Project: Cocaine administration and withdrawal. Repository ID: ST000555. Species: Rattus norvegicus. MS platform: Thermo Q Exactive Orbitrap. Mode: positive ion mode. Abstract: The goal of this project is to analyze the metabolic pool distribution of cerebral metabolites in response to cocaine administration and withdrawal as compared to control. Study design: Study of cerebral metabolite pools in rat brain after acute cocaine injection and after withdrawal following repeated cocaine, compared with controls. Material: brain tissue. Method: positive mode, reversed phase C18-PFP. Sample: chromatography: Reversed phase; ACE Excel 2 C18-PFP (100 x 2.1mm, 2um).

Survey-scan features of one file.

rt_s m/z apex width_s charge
38 144.1 3.8e4 2 -
38 897.3 3.7e4 3 -
38 968.6 3.7e4 3 -
38 859.6 3.6e4 4 -
38 675.7 3.6e4 7 -
38 508.9 3.5e4 4 -
38 764.7 3.5e4 4 -
38 203.1 3.5e4 8 -
38 625.2 3.0e4 3 -
38 527.6 3.0e4 4 -
38 690.0 2.8e4 3 -
38 318.2 1.1e5 1 -
38 358.1 7.4e4 2 -
38 961.5 5.7e4 3 -
38 606.8 5.6e4 2 -
38 948.3 4.7e4 3 1
38 831.5 4.6e4 3 -
38 305.0 4.2e4 1 -
38 332.2 4.1e4 1 -
38 201.1 3.4e4 7 -
38 851.9 3.3e4 5 -
38 785.7 2.9e4 4 -
38 445.4 2.9e4 2 -
39 340.9 1.1e5 2 -
39 151.1 9.1e4 2 -
39 231.0 9.1e4 1 -
39 325.0 8.0e4 1 -
39 555.8 5.3e4 1 -
39 879.4 4.9e4 3 -
39 980.0 4.8e4 5 -
39 465.8 4.6e4 1 -
39 978.8 4.5e4 3 -
39 787.6 4.2e4 5 -
39 829.5 3.6e4 6 -
39 840.1 3.5e4 1 -
39 942.9 3.5e4 2 1
39 925.2 3.3e4 2 -
39 822.8 3.0e4 6 -
39 431.0 5.9e4 2 -
39 244.9 5.5e4 3 -
